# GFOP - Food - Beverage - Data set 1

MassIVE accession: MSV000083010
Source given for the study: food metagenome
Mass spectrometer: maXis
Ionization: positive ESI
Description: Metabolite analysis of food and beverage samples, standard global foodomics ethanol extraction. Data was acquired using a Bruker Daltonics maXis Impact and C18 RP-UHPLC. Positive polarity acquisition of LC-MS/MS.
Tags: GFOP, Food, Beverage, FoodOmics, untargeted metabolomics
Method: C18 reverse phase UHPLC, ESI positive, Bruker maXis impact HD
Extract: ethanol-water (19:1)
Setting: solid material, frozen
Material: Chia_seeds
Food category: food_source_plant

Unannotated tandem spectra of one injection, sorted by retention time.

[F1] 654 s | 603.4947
603.4950 1.00
601.5243 0.18
601.4749 0.15
600.4666 0.07
322.2463 0.06
321.2384 0.14
319.2255 0.05

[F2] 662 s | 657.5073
657.5038 1.00
655.4918 0.10
625.4688 0.04
343.2198 0.04
319.2302 0.05

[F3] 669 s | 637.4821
637.4792 1.00

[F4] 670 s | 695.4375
639.4887 0.05
638.4839 0.43
637.4812 1.00
597.4833 0.05
595.4747 0.07
595.4457 0.05
527.1630 0.05
80.9489 0.24

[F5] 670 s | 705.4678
703.5449 0.04
639.4856 0.14
638.4813 0.40
637.4805 1.00

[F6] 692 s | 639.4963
639.4969 1.00

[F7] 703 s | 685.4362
685.4362 1.00

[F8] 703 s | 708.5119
705.4593 0.02
665.4587 0.17
664.4564 0.47
663.5626 0.02
663.4530 0.92
609.4030 0.08
608.3942 0.34
608.3252 0.02
607.3920 1.00
553.3286 0.04
552.3328 0.31
551.3275 0.94
551.2449 0.03
497.2746 0.03
496.2678 0.21
495.2669 0.52
439.2053 0.07

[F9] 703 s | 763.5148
763.5052 0.09
760.4823 0.02
720.4616 0.06
719.4583 0.10
622.4902 0.07
621.4830 0.15
600.5151 0.02
599.5023 0.13
226.9542 0.03
164.0105 0.16
120.9662 0.08
102.0735 0.04
101.0721 1.00

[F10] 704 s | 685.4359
685.4362 1.00

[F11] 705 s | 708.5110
708.5154 0.04
665.4589 0.13
664.4586 0.52
663.4543 0.98
609.3997 0.09
608.3952 0.51
607.3916 1.00
553.3345 0.06
552.3339 0.33
551.3295 0.97
497.2723 0.04
496.2715 0.21
495.2664 0.68
440.2123 0.03
439.2025 0.09

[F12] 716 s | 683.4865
618.5031 0.02
617.5012 0.07
616.5014 0.38
615.4968 1.00
90.9773 0.03

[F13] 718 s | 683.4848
617.5051 0.12
616.4996 0.44
615.5005 1.00
615.4096 0.05
90.9783 0.06

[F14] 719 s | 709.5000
706.4730 0.23
706.1257 0.19
705.7985 0.13
643.5222 0.07
642.5170 0.51
641.5120 1.00
641.4000 0.04
573.4915 0.08
90.9784 0.05

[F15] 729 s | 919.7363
919.7377 1.00
784.4827 0.02
640.4962 0.03
639.4929 0.04
621.4734 0.02
321.2413 0.05

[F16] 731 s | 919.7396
919.7357 1.00
641.4799 0.01
640.4908 0.03
639.4984 0.06
621.4771 0.02
600.5065 0.01
321.2401 0.07

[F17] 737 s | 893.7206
893.7205 1.00
637.4779 0.04
615.4888 0.03
321.2423 0.06

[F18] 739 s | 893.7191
893.7201 1.00
892.1259 0.02
637.4824 0.03
616.5035 0.02
615.4933 0.04
613.4919 0.02
573.4939 0.02
321.2454 0.07

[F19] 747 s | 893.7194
893.7173 1.00
638.4792 0.02
637.4799 0.05
616.4984 0.01
615.5002 0.03
613.4737 0.02
595.4747 0.01
321.2370 0.05
319.2242 0.03

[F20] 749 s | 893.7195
893.7197 1.00
638.4861 0.02
637.4834 0.04
615.4964 0.01
614.4776 0.01
613.4788 0.02
595.4699 0.02
322.2391 0.02
321.2393 0.04
319.2244 0.05

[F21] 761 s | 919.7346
919.7365 1.00
849.6746 0.02
848.6832 0.03
847.6865 0.02
642.5136 0.02
641.5170 0.04
639.4932 0.02
638.4938 0.02
637.4850 0.03
621.4833 0.02
599.5201 0.02
321.2448 0.05

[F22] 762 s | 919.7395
919.7377 1.00
847.6702 0.02
642.5084 0.02
641.5158 0.05
639.5003 0.02
637.4752 0.04
621.4847 0.02
321.2422 0.07

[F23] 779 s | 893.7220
893.7166 1.00
638.4893 0.03
637.4845 0.03
613.4827 0.03
576.5151 0.03
320.2252 0.02
319.2262 0.09

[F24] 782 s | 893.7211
893.7184 1.00
638.4888 0.03
637.4783 0.06
613.4843 0.05
597.4911 0.03
319.2271 0.10
